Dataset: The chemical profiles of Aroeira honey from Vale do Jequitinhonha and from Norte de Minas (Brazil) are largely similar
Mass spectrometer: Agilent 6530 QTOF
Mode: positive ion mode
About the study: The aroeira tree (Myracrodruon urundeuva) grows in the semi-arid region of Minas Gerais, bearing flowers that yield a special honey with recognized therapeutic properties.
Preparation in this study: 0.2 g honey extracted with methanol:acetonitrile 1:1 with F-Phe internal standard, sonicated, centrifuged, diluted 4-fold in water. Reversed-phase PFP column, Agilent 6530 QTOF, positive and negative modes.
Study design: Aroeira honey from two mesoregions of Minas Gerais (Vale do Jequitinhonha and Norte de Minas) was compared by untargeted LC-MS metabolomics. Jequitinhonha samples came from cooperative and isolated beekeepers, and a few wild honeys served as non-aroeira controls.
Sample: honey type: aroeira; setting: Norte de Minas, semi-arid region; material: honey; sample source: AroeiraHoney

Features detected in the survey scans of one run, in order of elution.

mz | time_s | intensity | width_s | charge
159.023 | 172 | 1.8e3 | 16 | -
319.143 | 172 | 1.6e3 | 5 | -
337.164 | 172 | 1.4e3 | 4 | -
156.959 | 172 | 1.1e3 | 19 | -
353.595 | 172 | 1.1e3 | 8 | -
180.088 | 172 | 9.5e2 | 3 | -
305.084 | 172 | 3.6e3 | 18 | -
277.050 | 172 | 2.0e3 | 11 | -
289.051 | 172 | 1.4e3 | 13 | -
369.079 | 172 | 1.3e3 | 11 | -
185.004 | 172 | 1.3e3 | 14 | -
350.121 | 172 | 9.2e2 | 4 | -
265.025 | 173 | 3.5e3 | 9 | -
413.267 | 173 | 3.4e3 | 7 | -
319.064 | 173 | 2.8e3 | 11 | -
126.970 | 173 | 2.1e3 | 16 | -
361.080 | 173 | 2.0e3 | 4 | -
286.092 | 173 | 1.9e3 | 16 | -
368.113 | 173 | 1.4e3 | 8 | -
274.092 | 173 | 1.0e3 | 8 | -
110.071 | 173 | 2.1e3 | 21 | -
280.062 | 173 | 2.0e3 | 7 | -
168.958 | 173 | 1.3e3 | 14 | -
171.999 | 173 | 1.1e3 | 8 | -
120.053 | 173 | 1.0e3 | 6 | -
130.993 | 174 | 2.5e3 | 24 | -
335.132 | 174 | 1.7e3 | 10 | -
142.087 | 174 | 1.6e3 | 10 | -
182.965 | 174 | 1.2e3 | 7 | -
215.017 | 174 | 1.1e3 | 4 | -
399.078 | 174 | 1.0e3 | 6 | -
305.132 | 174 | 9.5e2 | 11 | -
332.967 | 174 | 2.6e3 | 21 | -
279.040 | 174 | 1.9e3 | 14 | -
510.153 | 174 | 1.3e3 | 16 | -
274.130 | 174 | 1.1e3 | 5 | -
311.139 | 174 | 1.1e3 | 12 | -
298.111 | 174 | 9.5e2 | 8 | -
393.099 | 175 | 1.9e3 | 14 | -
212.057 | 175 | 1.8e3 | 5 | -
264.996 | 175 | 1.1e3 | 5 | -
387.039 | 175 | 9.6e2 | 5 | -
342.143 | 175 | 1.5e3 | 8 | -
114.061 | 175 | 1.4e3 | 5 | -
120.056 | 175 | 1.3e3 | 8 | -
321.050 | 175 | 1.1e3 | 11 | -
407.113 | 175 | 1.1e3 | 7 | -
513.033 | 175 | 1.0e3 | 9 | -
110.952 | 175 | 9.1e2 | 4 | -
122.097 | 176 | 1.7e3 | 10 | -
159.021 | 176 | 1.6e3 | 3 | -
244.119 | 176 | 1.5e3 | 7 | -
307.014 | 176 | 1.2e3 | 11 | -
273.028 | 176 | 1.2e3 | 3 | -
112.990 | 176 | 9.5e2 | 5 | -
462.167 | 176 | 9.2e2 | 5 | -
302.144 | 176 | 2.9e3 | 12 | -
161.061 | 176 | 1.4e3 | 18 | -
382.085 | 176 | 1.2e3 | 14 | -
105.035 | 176 | 1.0e3 | 2 | -
359.097 | 176 | 9.7e2 | 3 | -
140.986 | 177 | 2.3e3 | 17 | -
427.075 | 177 | 1.7e3 | 26 | -
180.977 | 177 | 1.4e3 | 12 | -
315.158 | 177 | 1.1e3 | 4 | -
183.023 | 177 | 1.0e3 | 6 | -
423.111 | 177 | 1.0e3 | 7 | -
250.086 | 177 | 9.9e2 | 9 | -
180.066 | 177 | 9.5e2 | 6 | -
451.030 | 177 | 2.1e3 | 23 | -
437.056 | 177 | 1.9e3 | 24 | -
241.028 | 177 | 1.8e3 | 13 | -
212.925 | 177 | 1.8e3 | 26 | -
333.081 | 177 | 1.4e3 | 5 | -
313.101 | 177 | 1.3e3 | 7 | -
309.129 | 177 | 1.1e3 | 4 | -
102.998 | 177 | 1.0e3 | 18 | -
467.136 | 177 | 9.2e2 | 14 | -
245.064 | 178 | 2.1e3 | 3 | -
280.137 | 178 | 2.1e3 | 11 | -
254.993 | 178 | 1.4e3 | 13 | -
303.070 | 178 | 1.3e3 | 3 | -
127.072 | 178 | 1.3e3 | 6 | -
202.108 | 178 | 1.1e3 | 8 | -
205.065 | 178 | 1.1e3 | 7 | -
131.017 | 178 | 9.2e2 | 7 | -
126.091 | 178 | 3.4e3 | 10 | -
114.065 | 178 | 1.8e3 | 17 | -
288.107 | 178 | 1.7e3 | 5 | -
277.002 | 178 | 1.5e3 | 8 | -
243.016 | 178 | 1.0e3 | 4 | -
183.029 | 178 | 9.9e2 | 3 | -
143.083 | 178 | 9.2e2 | 6 | -
259.081 | 179 | 2.6e3 | 11 | -
479.047 | 179 | 2.3e3 | 18 | -
247.080 | 179 | 1.7e3 | 10 | -
252.956 | 179 | 1.7e3 | 29 | -
332.140 | 179 | 9.9e2 | 5 | -
126.055 | 179 | 3.4e3 | 7 | -
112.956 | 179 | 1.2e3 | 17 | -
